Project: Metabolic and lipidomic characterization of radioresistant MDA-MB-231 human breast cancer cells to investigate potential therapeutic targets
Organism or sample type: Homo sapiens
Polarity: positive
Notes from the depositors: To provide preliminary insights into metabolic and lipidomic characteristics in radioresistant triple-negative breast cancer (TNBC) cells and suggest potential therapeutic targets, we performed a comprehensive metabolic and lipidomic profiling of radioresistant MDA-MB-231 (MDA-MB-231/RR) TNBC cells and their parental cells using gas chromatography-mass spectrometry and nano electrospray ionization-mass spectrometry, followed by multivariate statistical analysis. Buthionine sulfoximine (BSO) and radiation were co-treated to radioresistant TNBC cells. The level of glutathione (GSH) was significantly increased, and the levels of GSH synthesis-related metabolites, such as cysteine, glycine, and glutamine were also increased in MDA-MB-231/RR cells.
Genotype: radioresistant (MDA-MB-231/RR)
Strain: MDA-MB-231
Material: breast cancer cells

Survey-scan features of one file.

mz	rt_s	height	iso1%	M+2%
801.0	52	7.2e4	-	-
1010.2	52	3.4e4	-	-
1011.2	52	1.1e5	78	-
803.6	52	7.0e4	-	-
803.6	52	4.3e4	-	-
761.5	53	5.8e4	-	-
818.3	53	3.3e4	-	-
804.2	53	4.7e4	-	-
815.1	53	3.3e4	-	-
507.6	53	5.4e4	-	-
1010.6	53	5.1e4	-	-
1013.0	53	4.0e4	-	-
761.0	53	5.9e4	-	-
785.7	53	4.4e4	-	-
507.6	54	5.0e4	-	-
802.2	54	5.3e4	-	-
1013.8	54	4.1e4	-	-
1012.4	54	8.5e4	-	-
803.6	54	5.5e4	67	-
788.7	54	4.8e4	-	-
720.6	54	4.0e4	-	-
819.0	55	5.1e4	-	-
720.3	55	4.6e4	-	-
734.6	55	3.4e4	-	-
746.5	55	3.3e4	-	-
1011.3	55	1.3e5	-	-
787.5	55	9.6e4	-	-
1011.8	55	8.6e4	-	-
758.5	55	4.8e4	-	-
1009.5	55	4.0e4	-	-
1010.3	55	4.2e4	-	-
592.8	56	3.4e4	-	-
786.1	56	3.8e4	-	-
758.3	56	3.4e4	-	-
1010.9	56	8.4e4	-	-
761.5	56	6.2e4	-	-
802.7	56	9.0e4	58	-
800.3	56	5.4e4	-	-
578.5	56	3.3e4	-	-
803.8	56	5.1e4	-	-
1013.3	57	5.1e4	-	-
732.5	57	6.2e4	-	-
784.7	57	3.3e4	-	-
506.6	57	1.2e5	-	-
1012.4	57	9.6e4	-	-
786.8	57	9.8e4	-	-
761.1	57	3.8e4	-	-
761.7	58	5.7e4	-	-
818.9	58	5.2e4	-	-
1010.4	58	5.1e4	-	-
1011.3	58	1.3e5	-	-
818.5	58	3.7e4	-	-
782.6	58	3.4e4	-	-
816.8	58	3.3e4	-	-
578.8	58	3.8e4	-	-
801.1	58	6.8e4	-	-
563.1	58	3.5e4	-	-
804.2	58	3.7e4	-	-
818.6	58	3.9e4	-	-
594.7	58	3.3e4	-	-
787.1	59	1.1e5	-	-
1012.2	59	7.9e4	-	-
801.9	59	5.4e4	-	-
786.6	59	9.9e4	-	-
802.1	59	5.9e4	-	-
784.7	59	3.7e4	-	-
788.6	59	5.8e4	-	-
720.4	59	3.9e4	-	-
732.5	59	5.9e4	-	-
758.6	60	4.2e4	-	-
760.5	60	1.0e5	-	-
732.6	60	4.3e4	-	-
1009.2	60	3.5e4	-	-
1010.5	60	3.8e4	-	-
802.5	60	6.8e4	-	-
801.6	60	4.3e4	-	-
819.4	60	3.8e4	-	-
595.1	61	3.4e4	-	-
761.7	61	6.4e4	-	-
1010.7	61	5.6e4	-	-
720.3	61	5.0e4	-	-
563.1	61	3.3e4	-	-
761.2	61	4.5e4	-	-
507.8	61	3.8e4	-	-
532.1	61	3.5e4	-	-
788.9	61	4.7e4	-	-
758.6	61	3.9e4	-	-
762.6	61	3.5e4	-	-
1011.4	62	1.1e5	-	-
800.8	62	6.8e4	-	-
803.1	62	1.0e5	49	-
759.9	62	4.1e4	-	-
1009.3	62	3.4e4	-	-
1010.5	62	5.2e4	-	-
800.4	62	5.2e4	-	-
818.5	63	3.5e4	-	-
1012.2	63	8.2e4	68	-
788.9	63	4.2e4	-	-
760.6	63	9.1e4	-	-
787.6	63	8.7e4	-	-
594.6	63	3.6e4	-	-
1011.0	64	1.1e5	-	-
761.9	64	4.0e4	-	-
802.3	64	5.3e4	-	-
1009.5	64	3.8e4	-	-
506.6	64	1.2e5	-	-
761.5	64	6.1e4	-	-
1013.2	64	5.8e4	-	-
819.9	64	3.5e4	67	-
803.3	64	7.2e4	56	-
1011.2	64	1.1e5	-	-
507.6	64	6.7e4	-	-
563.2	64	3.3e4	-	-
761.6	65	5.9e4	41	-
784.4	65	3.7e4	-	-
1013.9	65	3.6e4	-	-
1010.9	65	7.8e4	-	-
786.6	65	9.7e4	-	-
720.5	65	4.7e4	-	-
732.5	65	6.0e4	-	-
1012.2	65	8.9e4	58	-
746.5	66	3.3e4	63	-
1010.6	66	5.8e4	-	-
819.7	66	3.3e4	-	-
801.9	66	6.2e4	-	-
788.1	66	6.1e4	-	-
818.7	66	4.4e4	-	-
506.7	67	1.3e5	-	-
785.9	67	4.1e4	-	-
758.7	67	3.4e4	-	-
1010.7	67	7.2e4	-	-
803.3	67	8.4e4	-	-
819.1	67	5.7e4	-	-
594.8	67	3.4e4	-	-
788.2	67	6.9e4	-	-
734.5	67	3.6e4	-	-
803.1	68	9.0e4	-	-
760.7	68	1.1e5	-	-
1011.6	68	9.3e4	-	-
802.6	68	8.5e4	-	-
506.6	68	1.5e5	-	-
1012.3	68	8.2e4	-	-
594.8	68	3.4e4	-	-
758.5	68	3.9e4	71	-
1009.3	68	3.5e4	-	-
786.3	68	6.7e4	-	-
1012.9	68	6.3e4	-	-
758.6	68	5.1e4	-	-
789.4	68	3.3e4	75	-
760.5	69	1.1e5	-	-
578.7	69	3.4e4	48	-
732.6	69	6.6e4	-	-
761.2	69	4.6e4	65	-
1009.5	69	3.3e4	-	-
787.2	70	9.9e4	-	-
801.0	70	7.5e4	-	-
800.4	70	6.8e4	-	-
507.6	70	5.4e4	-	-
788.8	70	5.1e4	-	-
804.2	70	5.1e4	45	-
746.7	70	3.4e4	-	-
1013.7	70	3.9e4	61	-
786.1	70	5.2e4	-	-
746.4	70	3.4e4	-	-
786.5	71	1.0e5	-	-
818.7	71	4.0e4	-	-
1012.8	71	6.1e4	-	-
720.4	71	4.4e4	-	-
1010.7	71	7.0e4	-	-
1012.2	72	8.7e4	-	-
818.7	72	3.7e4	-	-
563.2	72	3.4e4	-	-
1011.3	72	1.3e5	-	-
801.7	72	6.4e4	-	-
507.6	72	5.2e4	37	-
761.7	72	5.5e4	-	-
761.2	72	3.9e4	-	-
732.5	72	6.3e4	64	-
720.4	72	4.5e4	-	-
608.9	72	3.4e4	-	-
1010.3	73	4.4e4	-	-
784.7	73	3.4e4	-	-
1111.5	73	3.6e4	-	-
758.5	73	4.0e4	-	-
787.0	73	9.5e4	-	-
803.0	73	8.4e4	-	-
761.5	73	6.9e4	-	-
786.8	73	1.1e5	-	-
800.4	73	4.5e4	-	-
801.7	74	5.6e4	-	-
507.5	74	4.9e4	-	-
762.5	74	3.6e4	-	-
804.1	74	5.8e4	-	-
1010.9	74	9.0e4	-	-
785.9	74	4.8e4	-	-
787.2	74	1.1e5	-	-
1012.4	74	8.6e4	-	-
758.5	74	4.3e4	-	-
1013.0	74	5.1e4	-	-
804.0	74	5.2e4	-	-
